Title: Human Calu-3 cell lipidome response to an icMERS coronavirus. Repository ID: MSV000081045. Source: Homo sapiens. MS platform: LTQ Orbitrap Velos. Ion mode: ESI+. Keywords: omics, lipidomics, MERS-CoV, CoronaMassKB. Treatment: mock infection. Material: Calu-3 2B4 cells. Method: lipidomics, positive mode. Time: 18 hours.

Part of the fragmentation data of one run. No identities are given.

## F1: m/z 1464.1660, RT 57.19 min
strong (33-100%): [719.683	720.643	744.636	745.649]
medium (8-33%): [718.629	734.635	746.642	758.645	927.701]
weak (0-8%): [732.651	733.633	759.658	902.712	903.681	928.700	1404.132	1405.120]

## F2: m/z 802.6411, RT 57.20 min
strong (33-100%): [183.969]
medium (8-33%): [184.987	390.335	416.311	603.605	784.659]
weak (0-8%): [186.014	387.312	413.350	442.299	617.596	742.602	743.562	744.635]

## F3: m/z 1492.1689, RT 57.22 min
strong (33-100%): [718.641	745.700	746.716	747.701	774.670]
medium (8-33%): [732.785	744.689	748.702	759.707	760.737	788.676	1433.222]
weak (0-8%): [720.686	721.704	758.701	761.845	762.834	770.710	771.795	775.435	901.823	928.759	929.709	930.739	931.804	957.675	1432.257]

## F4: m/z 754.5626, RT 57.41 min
strong (33-100%): [364.295	365.279	366.260	390.343	391.328	736.638]
medium (8-33%): [389.317	613.619	695.527	711.561	735.627]
weak (0-8%): [267.263]

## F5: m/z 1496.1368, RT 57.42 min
strong (33-100%): [184.073]
medium (8-33%): [185.076]
weak (0-8%): [186.078	207.239	250.719	270.754	356.189	356.210	399.070	400.028	421.449	430.500	645.263	658.678	759.395	901.568	923.660	1065.476	1073.327	1187.679	1267.773]

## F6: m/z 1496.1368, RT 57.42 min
strong (33-100%): [720.740	721.728	722.774	774.878	775.724	776.811	777.946]
medium (8-33%): [723.819	735.722	746.775	747.800	748.829	749.855	750.806	764.904	789.883	790.807	959.873	1123.849	1124.661	1125.564	1137.345	1437.173	1438.571]
weak (0-8%): [736.791	737.872	751.776	763.740	788.753	807.926	844.215	957.838	958.917	1136.389	1228.469	1351.063]

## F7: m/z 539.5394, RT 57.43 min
strong (33-100%): [282.328	283.304]
medium (8-33%): [299.325	300.341	301.354	310.369	521.611]
weak (0-8%): [239.245	253.295	254.286	255.268	284.291	309.383	311.375	328.384	520.666]

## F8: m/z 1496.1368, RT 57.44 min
strong (33-100%): [720.539	721.617	722.692	747.763	748.746	774.646	775.656]
medium (8-33%): [734.633	735.753	746.643	749.647	763.736	776.766	788.707	789.652	958.655	1123.610]
weak (0-8%): [736.594	750.800	760.881	761.726	762.689	790.618	904.057	930.683	931.756	932.889	957.719	959.651	1124.463	1135.799	1136.580	1436.158	1437.150]

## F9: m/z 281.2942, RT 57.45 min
strong (33-100%): [247.311	265.327]
medium (8-33%): [264.175]
weak (0-8%): [109.070	111.007	114.086	122.115	128.124	135.125	156.110	163.143	197.195	212.245	245.217	263.278]

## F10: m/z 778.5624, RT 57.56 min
strong (33-100%): [386.314	390.292	392.337	393.332	394.327	760.664]
medium (8-33%): [385.319	387.313	389.338	759.662]
weak (0-8%): [184.015	184.986	186.060	294.368	295.368	391.118	464.502	490.491	637.699	734.581	735.634]

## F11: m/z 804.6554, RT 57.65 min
strong (33-100%): [605.634]
medium (8-33%): [619.750	635.627	746.674]
weak (0-8%): [184.054	418.340	419.339	663.637	745.649]

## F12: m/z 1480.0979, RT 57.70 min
strong (33-100%): [720.677	734.635	746.675	760.800]
medium (8-33%): [732.696	733.677	747.725	748.697	761.839	774.752]
weak (0-8%): [392.458	718.814	721.803	730.506	735.638	745.710	749.539	760.168	762.581	777.632	817.308	831.717	858.724	904.894	915.865	917.895	929.848	943.835	999.514	1333.904	1420.531	1421.228]

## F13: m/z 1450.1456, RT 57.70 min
strong (33-100%): [746.814	747.751	748.760]
medium (8-33%): [605.632	702.630	703.959	732.731]
weak (0-8%): [537.515	564.450	604.558	606.762	607.636	704.720	705.763	726.970	744.708	745.846	842.870	871.632	929.897	930.881	970.668	1432.397]

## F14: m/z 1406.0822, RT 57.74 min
strong (33-100%): [364.374	365.311	702.651	703.632	704.642]
medium (8-33%): [339.324	340.413	562.709	563.629	684.682	926.083	927.012]
weak (0-8%): [366.332	393.091	463.565	464.493	561.711	686.798	822.726	924.986	1264.934]

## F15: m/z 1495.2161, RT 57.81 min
strong (33-100%): [746.755	747.726	748.715]
medium (8-33%): [749.700	761.808	762.814]
weak (0-8%): [746.104	760.719	763.837	929.897	930.822	931.793	1435.300	1436.280]

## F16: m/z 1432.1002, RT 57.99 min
strong (33-100%): [390.275	702.720	703.715	704.671	728.590	729.623	730.679	951.915]
medium (8-33%): [339.276	340.398	364.299	365.307	391.248	561.620	562.694	563.613	587.525	588.664	702.017	950.932	952.853]
weak (0-8%): [292.298	366.185	392.380	462.441	464.459	589.641	686.405	710.859	711.646	949.259	980.014	980.916	1414.474]

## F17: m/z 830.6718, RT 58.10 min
strong (33-100%): [184.032	631.671	645.662	689.748	771.621]
medium (8-33%): [772.735	787.690	812.844]
weak (0-8%): [270.094	470.716	474.493	490.506	497.321	589.569	605.745	644.833	647.654	661.776	670.762	704.704	707.725	727.071	728.756	740.655	748.607	774.565	777.601	794.736	795.866	822.059]

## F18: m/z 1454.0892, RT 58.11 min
strong (33-100%): [392.247	702.550	752.569]
medium (8-33%): [364.209	611.523	751.759	952.783	974.730]
weak (0-8%): [339.270	361.239	561.628	724.562	725.594	726.702	734.693	750.611]

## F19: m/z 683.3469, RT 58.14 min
strong (33-100%): [309.231	537.580	559.579	563.647	664.732	665.807	666.528]
medium (8-33%): [340.028	441.379	442.318	558.603	562.713	584.663	585.576	627.601]
weak (0-8%): [139.165	264.169	279.327	282.239	291.335	297.300	309.956	398.486	418.297	429.233	450.372	515.552	535.596	536.726	538.984	544.754	560.295	583.613	607.616	647.653	655.785]

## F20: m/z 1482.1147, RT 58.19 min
strong (33-100%): [720.715	735.763	746.676	747.773	762.742	1482.118]
medium (8-33%): [719.767	721.801	734.842	736.689	748.734	749.729	760.613	762.037	776.750	918.889	930.833]
weak (0-8%): [394.462	506.447	718.611	722.877	728.471	734.010	750.777	752.670	753.839	763.676	764.690	777.767	844.965	917.786	919.777	945.829	1319.936	1335.906	1423.298]

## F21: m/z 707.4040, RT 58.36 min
strong (33-100%): [321.976	351.326	690.278]
medium (8-33%): [183.975	333.333]
weak (0-8%): [185.062	371.177	441.358	561.595	565.734	566.626	583.657	587.626	609.584	688.609]

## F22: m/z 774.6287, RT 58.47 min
strong (33-100%): [184.032	731.591]
medium (8-33%): [185.026	633.660]
weak (0-8%): [186.002	414.352	481.352	651.603	732.300]

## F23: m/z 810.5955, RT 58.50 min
strong (33-100%): [146.982	605.550	627.531	751.524	810.597]
medium (8-33%): [184.073]
weak (0-8%): [467.253]

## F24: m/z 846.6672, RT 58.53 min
strong (33-100%): [661.658	787.625	788.658]
medium (8-33%): [183.959	786.555]
weak (0-8%): [552.407	564.210	659.859	660.634	663.612	705.475	828.566]

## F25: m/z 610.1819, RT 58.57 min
strong (33-100%): [221.084	355.070]
medium (8-33%): [149.045	239.095	266.999	281.051	285.010	299.062	400.984	415.037]
weak (0-8%): [147.066	225.043	326.966	344.977	418.995]

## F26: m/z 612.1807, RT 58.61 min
strong (33-100%): [221.084	355.070	356.070	357.067]
medium (8-33%): [149.045	222.085	223.081	239.095	266.999	281.051	282.052	283.048	285.010	287.006	299.062	301.059	402.982	417.034]
weak (0-8%): [147.065	151.041	167.056	241.091	267.999	268.996	286.009	300.062	328.963	344.977	346.974	400.983	401.985	415.035	416.038	420.993	491.054]

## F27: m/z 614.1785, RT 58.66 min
strong (33-100%): [356.101	357.096	358.080	359.063]
medium (8-33%): [355.085]
weak (0-8%): [221.040	222.032	223.123	269.076	281.022	282.033	283.104	284.078	373.103	374.103	375.126	580.169	581.178	596.311	597.261]

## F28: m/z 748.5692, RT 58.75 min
strong (33-100%): [184.005	607.636]
medium (8-33%): [185.011	606.723]
weak (0-8%): [186.009	605.620]

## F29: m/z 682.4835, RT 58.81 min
strong (33-100%): [665.576]
medium (8-33%): [297.354	311.334	349.370	514.466	551.534	625.703	626.660	643.629	664.828	673.660]
weak (0-8%): [162.989	165.102	215.190	230.267	304.073	327.270	354.375	373.389	450.467	472.553	537.694	558.733	562.991	584.361	607.663	620.711	622.391	639.130	664.223]

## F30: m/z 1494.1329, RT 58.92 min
strong (33-100%): [605.586	606.657	607.684	746.637	747.860	748.723]
medium (8-33%): [760.682	761.705	762.764	788.802	931.592	1347.915	1476.120]
weak (0-8%): [696.371	720.825	721.799	734.663	736.520	758.755	773.769	774.806	820.798	848.349	853.689	971.794	1155.773	1348.779]
